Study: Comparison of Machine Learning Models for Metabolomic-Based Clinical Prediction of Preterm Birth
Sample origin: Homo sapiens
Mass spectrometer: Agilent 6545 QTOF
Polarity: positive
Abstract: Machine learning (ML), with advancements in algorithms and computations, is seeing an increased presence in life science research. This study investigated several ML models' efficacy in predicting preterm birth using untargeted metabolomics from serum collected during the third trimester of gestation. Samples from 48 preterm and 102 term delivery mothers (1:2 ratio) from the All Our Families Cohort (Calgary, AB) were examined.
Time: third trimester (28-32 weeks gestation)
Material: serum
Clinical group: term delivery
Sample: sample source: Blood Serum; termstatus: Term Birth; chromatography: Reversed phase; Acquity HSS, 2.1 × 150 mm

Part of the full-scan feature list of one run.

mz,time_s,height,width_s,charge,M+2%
334.172,170,4.5e3,5,1,-
307.161,170,3.0e3,6,-,-
185.078,171,4.1e3,7,-,-
240.084,171,1.3e3,7,-,-
216.123,171,1.1e3,4,-,-
299.159,171,2.5e3,5,1,-
84.960,171,2.4e3,159,-,-
176.070,171,8.2e2,7,-,-
90.008,171,7.1e2,27,-,-
147.052,171,1.9e3,8,-,-
218.175,171,9.7e2,3,-,-
284.111,171,7.9e2,8,-,-
201.073,172,4.5e3,5,1,-
158.026,173,2.2e3,4,-,-
171.062,173,5.4e3,4,1,-
68.993,173,4.4e3,141,-,-
215.088,173,3.9e3,5,1,-
197.078,173,3.7e3,5,-,-
224.089,173,1.6e3,7,-,-
170.078,173,1.5e3,8,-,-
152.107,173,1.1e3,4,-,-
130.065,173,9.8e2,10,-,-
228.085,173,7.7e2,4,-,-
274.164,174,8.3e2,4,-,-
247.105,174,7.1e2,8,-,-
144.101,174,1.1e3,5,-,-
277.120,174,9.2e2,6,-,-
237.120,174,7.6e2,8,-,-
319.139,175,9.7e2,4,-,-
133.099,175,7.3e2,4,-,-
132.003,175,5.2e3,156,-,-
302.146,175,3.8e3,5,1,-
200.071,175,9.3e2,5,-,-
290.147,175,7.1e2,4,-,-
158.002,175,1.9e3,125,-,-
255.083,176,1.3e3,11,-,-
133.031,176,7.9e2,3,-,-
222.079,176,4.9e3,4,-,-
259.074,176,2.7e3,5,-,-
123.091,176,1.3e3,29,-,-
209.078,176,1.1e3,6,-,-
184.169,177,2.0e3,4,1,-
102.091,177,6.8e2,4,-,-
155.068,177,8.7e2,10,-,-
186.956,177,7.8e2,56,-,-
164.068,177,3.0e3,5,-,-
219.053,177,2.0e3,4,-,-
87.028,177,9.2e2,4,-,-
133.051,177,9.2e2,3,-,-
233.077,177,9.2e2,4,-,-
107.541,177,6.9e2,4,-,-
279.074,178,4.2e3,4,1,-
212.148,178,7.0e2,5,-,-
122.964,178,1.5e3,123,-,-
125.107,178,1.4e3,4,-,-
108.080,178,6.7e2,5,-,-
138.053,179,3.4e3,6,-,-
116.070,179,2.6e3,5,-,-
181.047,179,2.2e3,6,-,-
273.093,179,1.3e3,6,-,-
223.093,179,9.9e2,7,-,-
156.102,179,7.6e2,9,-,-
106.004,179,7.5e2,87,-,-
242.099,179,3.5e3,5,-,-
220.116,179,1.7e3,4,-,-
212.127,180,1.8e3,10,-,-
379.710,180,1.8e3,3,2,-
180.062,180,2.4e3,14,-,-
228.120,180,1.1e3,4,-,-
395.177,180,1.8e3,5,-,-
337.172,181,2.0e3,10,1,-
147.030,181,1.8e3,51,-,-
192.026,181,1.1e3,5,-,-
170.045,181,8.0e2,5,-,-
101.007,181,7.5e2,4,-,-
178.122,181,6.8e2,35,-,-
437.310,181,3.2e3,4,1,-
249.159,181,1.9e3,6,-,-
195.063,181,1.2e3,5,-,-
121.520,181,8.5e2,4,-,-
95.012,181,8.1e2,5,-,-
387.198,181,1.1e3,9,1,-
203.088,182,3.4e3,4,-,-
289.124,182,1.4e3,6,-,-
291.131,182,1.3e3,6,-,-
207.023,182,1.2e3,4,-,-
380.093,182,1.1e3,4,-,-
111.043,182,8.8e2,4,-,-
305.119,182,8.2e2,6,-,-
309.140,182,7.9e2,6,-,-
218.137,182,1.4e3,4,-,-
146.117,182,8.2e2,4,-,-
232.154,183,2.6e3,5,-,-
240.141,183,7.2e2,6,-,-
254.099,184,1.2e3,6,-,-
238.106,184,1.8e3,4,-,-
183.073,184,2.4e3,4,-,-
170.081,184,1.3e3,11,-,-
192.063,184,1.1e3,7,-,-
201.073,185,3.7e3,5,-,-
